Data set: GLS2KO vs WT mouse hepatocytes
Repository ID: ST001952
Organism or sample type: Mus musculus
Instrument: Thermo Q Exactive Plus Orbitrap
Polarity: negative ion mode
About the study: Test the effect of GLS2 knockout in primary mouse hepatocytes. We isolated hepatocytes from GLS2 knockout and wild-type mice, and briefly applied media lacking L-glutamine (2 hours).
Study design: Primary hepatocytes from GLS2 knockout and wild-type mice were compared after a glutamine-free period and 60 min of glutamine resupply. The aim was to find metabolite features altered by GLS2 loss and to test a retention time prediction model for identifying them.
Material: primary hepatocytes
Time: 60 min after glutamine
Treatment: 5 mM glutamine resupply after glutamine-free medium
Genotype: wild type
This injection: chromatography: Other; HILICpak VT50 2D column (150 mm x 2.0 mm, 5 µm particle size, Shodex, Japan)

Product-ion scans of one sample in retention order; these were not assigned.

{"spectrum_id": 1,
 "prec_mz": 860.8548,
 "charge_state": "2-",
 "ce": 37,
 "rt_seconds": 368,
 "peak_mz": [112.986, 248.961, 316.949, 384.937, 180.973, 452.924, 520.914],
 "i": [100, 53, 39, 17, 14, 9, 3]}

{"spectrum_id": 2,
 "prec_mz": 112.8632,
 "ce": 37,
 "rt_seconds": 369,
 "peak_mz": [84.991, 50.032, 110.371, 65.124, 86.218, 97.758, 97.559, 55.518],
 "i": [100, 66, 62, 56, 54, 52, 49, 48]}

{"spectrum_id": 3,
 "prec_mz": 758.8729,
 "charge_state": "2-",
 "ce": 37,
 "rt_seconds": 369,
 "peak_mz": [112.986, 248.961, 316.949, 180.973, 384.937, 452.924, 520.910],
 "i": [100, 41, 23, 14, 10, 5, 3]}

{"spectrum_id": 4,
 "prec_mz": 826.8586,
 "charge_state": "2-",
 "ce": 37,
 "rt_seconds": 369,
 "peak_mz": [112.986, 248.961, 316.949, 180.974, 70.776, 384.937, 452.924, 520.911],
 "i": [100, 30, 21, 12, 7, 7, 5, 3]}

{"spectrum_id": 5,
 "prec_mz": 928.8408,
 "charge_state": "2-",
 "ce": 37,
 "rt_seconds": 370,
 "peak_mz": [112.986, 248.961, 316.949, 384.936, 180.973, 452.924, 520.912, 588.899],
 "i": [100, 44, 34, 19, 14, 9, 4, 2]}

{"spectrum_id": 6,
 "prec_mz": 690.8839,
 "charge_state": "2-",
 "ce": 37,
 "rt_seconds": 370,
 "peak_mz": [112.986, 248.961, 316.949, 180.974, 384.935, 70.634, 70.630, 452.923, 520.916, 1009.733, 302.830, 799.820, 1090.607, 1089.682, 238.315, 78.597, 330.703, 142.294],
 "i": [100, 47, 24, 17, 12, 7, 5, 2, 2, 1, 1, 1, 1, 1, 1, 1, 1, 1]}

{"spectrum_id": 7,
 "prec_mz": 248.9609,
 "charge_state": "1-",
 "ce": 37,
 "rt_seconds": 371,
 "peak_mz": [112.986, 114.990, 72.432, 143.680, 93.040, 78.371, 64.654, 94.680, 71.873, 79.430, 75.858],
 "i": [100, 98, 9, 5, 4, 4, 4, 4, 4, 4, 4]}

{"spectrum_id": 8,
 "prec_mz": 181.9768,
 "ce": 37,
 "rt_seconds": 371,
 "peak_mz": [113.989, 70.530, 112.986, 80.685, 80.440],
 "i": [100, 79, 51, 7, 6]}

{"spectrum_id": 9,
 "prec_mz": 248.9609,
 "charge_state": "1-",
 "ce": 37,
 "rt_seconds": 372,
 "peak_mz": [112.986],
 "i": [100]}

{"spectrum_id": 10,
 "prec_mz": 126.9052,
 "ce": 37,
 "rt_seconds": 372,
 "peak_mz": [126.905, 127.051],
 "i": [100, 1]}

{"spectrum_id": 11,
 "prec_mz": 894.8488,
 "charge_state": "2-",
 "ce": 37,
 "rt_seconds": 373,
 "peak_mz": [112.986, 248.961, 316.949, 180.974, 384.938, 452.925, 588.902, 520.911],
 "i": [100, 24, 17, 10, 8, 3, 3, 1]}

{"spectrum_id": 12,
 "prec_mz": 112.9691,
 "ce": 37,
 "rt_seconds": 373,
 "peak_mz": [84.991, 97.508],
 "i": [100, 42]}

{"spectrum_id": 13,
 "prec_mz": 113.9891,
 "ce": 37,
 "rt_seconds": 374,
 "peak_mz": [97.390, 51.019],
 "i": [100, 37]}

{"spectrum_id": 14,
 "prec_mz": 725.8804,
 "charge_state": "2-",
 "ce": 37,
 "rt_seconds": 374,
 "peak_mz": [112.986, 248.961, 316.949, 180.974, 113.989, 249.965, 317.953, 384.937, 385.941, 453.930, 1331.967, 342.385, 706.371, 363.199, 546.919, 211.143, 127.182, 56.119],
 "i": [100, 43, 22, 19, 18, 17, 14, 6, 5, 2, 2, 1, 1, 1, 1, 1, 1, 1]}

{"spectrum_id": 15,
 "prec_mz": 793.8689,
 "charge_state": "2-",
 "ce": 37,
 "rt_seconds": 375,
 "peak_mz": [112.986, 248.961, 316.950, 113.989, 180.974, 249.965, 317.953, 384.935, 385.940, 70.739, 452.925, 70.743, 181.975, 453.924, 114.990, 602.466, 75.792, 730.688, 543.662, 262.053, 266.273, 64.900, 304.178, 51.921, 65.710, 61.164, 53.537],
 "i": [100, 41, 22, 14, 14, 13, 10, 10, 7, 6, 5, 4, 2, 2, 1, 1, 1, 1, 1, 1, 1, 1, 1, 1, 1, 1, 1]}

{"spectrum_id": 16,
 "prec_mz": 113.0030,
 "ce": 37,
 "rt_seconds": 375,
 "peak_mz": [84.991, 73.605, 55.130, 52.333, 54.856, 74.793, 75.269],
 "i": [100, 21, 19, 16, 16, 16, 15]}

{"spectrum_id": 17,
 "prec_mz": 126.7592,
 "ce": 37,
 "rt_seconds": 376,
 "peak_mz": [126.905],
 "i": [100]}

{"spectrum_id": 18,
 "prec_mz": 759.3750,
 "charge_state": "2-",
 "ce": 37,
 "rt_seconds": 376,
 "peak_mz": [112.986, 248.961, 316.949, 180.974, 384.937, 452.926, 70.973, 520.913],
 "i": [100, 31, 21, 10, 7, 4, 4, 1]}

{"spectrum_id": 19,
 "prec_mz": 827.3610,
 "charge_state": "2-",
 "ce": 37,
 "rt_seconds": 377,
 "peak_mz": [112.986, 248.961, 316.949, 180.973, 384.937, 452.925, 113.990],
 "i": [100, 32, 21, 11, 8, 5, 2]}

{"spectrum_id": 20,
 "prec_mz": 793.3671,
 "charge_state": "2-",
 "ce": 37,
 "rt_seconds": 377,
 "peak_mz": [112.986, 248.961, 316.949, 180.974, 384.937, 452.924, 520.912],
 "i": [100, 62, 36, 18, 15, 6, 1]}

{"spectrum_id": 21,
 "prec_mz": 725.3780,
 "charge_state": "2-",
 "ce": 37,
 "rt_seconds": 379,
 "peak_mz": [112.986, 248.961, 316.949, 180.974, 384.937, 452.924],
 "i": [100, 49, 33, 17, 10, 2]}

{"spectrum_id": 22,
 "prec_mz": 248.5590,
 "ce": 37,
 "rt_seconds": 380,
 "peak_mz": [112.986],
 "i": [100]}

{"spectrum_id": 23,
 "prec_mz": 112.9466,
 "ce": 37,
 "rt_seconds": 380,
 "peak_mz": [71.694, 84.991, 100.763, 80.742, 73.678, 52.098, 89.665],
 "i": [100, 52, 28, 24, 22, 22, 20]}

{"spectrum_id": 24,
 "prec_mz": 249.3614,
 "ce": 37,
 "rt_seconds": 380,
 "peak_mz": [112.986, 180.974],
 "i": [100, 1]}

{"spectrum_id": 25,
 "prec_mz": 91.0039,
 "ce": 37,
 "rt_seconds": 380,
 "peak_mz": [72.287, 86.811, 53.750, 52.789, 57.424, 71.842],
 "i": [100, 50, 46, 44, 39, 38]}

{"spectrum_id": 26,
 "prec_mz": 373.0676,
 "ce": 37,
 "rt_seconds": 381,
 "peak_mz": [237.092, 305.080, 79.957, 112.986, 106.981, 313.286, 253.930, 95.095, 299.101, 296.972],
 "i": [100, 28, 17, 4, 2, 1, 1, 1, 1, 1]}

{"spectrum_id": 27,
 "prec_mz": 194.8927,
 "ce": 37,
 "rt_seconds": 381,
 "peak_mz": [126.905, 70.809, 194.893],
 "i": [100, 7, 2]}

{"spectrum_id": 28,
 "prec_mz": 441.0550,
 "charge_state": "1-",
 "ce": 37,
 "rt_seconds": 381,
 "peak_mz": [237.092, 305.080, 79.958, 112.986],
 "i": [100, 23, 15, 6]}

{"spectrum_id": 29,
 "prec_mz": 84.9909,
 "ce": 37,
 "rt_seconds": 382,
 "peak_mz": [64.004],
 "i": [100]}

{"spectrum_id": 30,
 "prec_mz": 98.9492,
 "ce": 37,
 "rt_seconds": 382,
 "peak_mz": [98.949, 70.545, 82.954, 94.566, 89.704, 50.339, 56.229, 64.225, 71.518, 54.843],
 "i": [100, 16, 2, 1, 1, 1, 1, 1, 1, 1]}

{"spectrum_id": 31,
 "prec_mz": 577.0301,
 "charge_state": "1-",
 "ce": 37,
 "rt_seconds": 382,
 "peak_mz": [237.092, 305.080, 112.986, 79.958, 248.961, 180.973, 388.694, 441.057, 373.071, 262.127, 108.995, 314.339, 179.046, 147.058],
 "i": [100, 59, 31, 9, 3, 2, 2, 2, 2, 2, 1, 1, 1, 1]}

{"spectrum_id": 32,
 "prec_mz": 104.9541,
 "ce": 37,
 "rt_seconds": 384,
 "peak_mz": [76.959, 71.317, 71.321, 104.955, 84.358, 77.651],
 "i": [100, 38, 31, 28, 16, 13]}

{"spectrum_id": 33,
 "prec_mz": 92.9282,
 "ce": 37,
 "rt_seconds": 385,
 "peak_mz": [92.928, 83.976],
 "i": [100, 1]}

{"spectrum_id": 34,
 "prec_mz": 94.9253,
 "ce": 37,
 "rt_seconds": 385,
 "peak_mz": [94.925, 71.384, 52.911],
 "i": [100, 4, 1]}

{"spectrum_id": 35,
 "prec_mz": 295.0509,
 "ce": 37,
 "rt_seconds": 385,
 "peak_mz": [237.092, 295.051, 79.957, 106.981, 80.965, 207.081],
 "i": [100, 26, 25, 2, 1, 1]}

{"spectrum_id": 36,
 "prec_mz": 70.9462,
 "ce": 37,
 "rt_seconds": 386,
 "peak_mz": [70.946, 54.958, 51.622, 64.650, 54.165, 50.196, 60.768, 54.587, 59.815, 60.362, 55.177, 51.774, 63.974, 51.659, 69.043, 66.647, 60.469, 54.169, 60.036, 67.943],
 "i": [100, 5, 5, 5, 5, 4, 4, 4, 4, 4, 4, 4, 4, 4, 4, 4, 4, 4, 3, 3]}

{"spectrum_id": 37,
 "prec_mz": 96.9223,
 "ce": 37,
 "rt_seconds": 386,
 "peak_mz": [96.922, 96.960, 97.020],
 "i": [100, 7, 1]}

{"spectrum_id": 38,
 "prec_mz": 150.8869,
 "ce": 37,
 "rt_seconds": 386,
 "peak_mz": [92.928],
 "i": [100]}

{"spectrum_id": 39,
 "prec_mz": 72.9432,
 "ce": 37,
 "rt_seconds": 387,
 "peak_mz": [72.943, 69.729, 55.387, 56.774],
 "i": [100, 5, 5, 5]}

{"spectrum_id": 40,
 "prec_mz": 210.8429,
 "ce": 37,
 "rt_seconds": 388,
 "peak_mz": [92.928, 94.925, 152.883],
 "i": [100, 96, 2]}
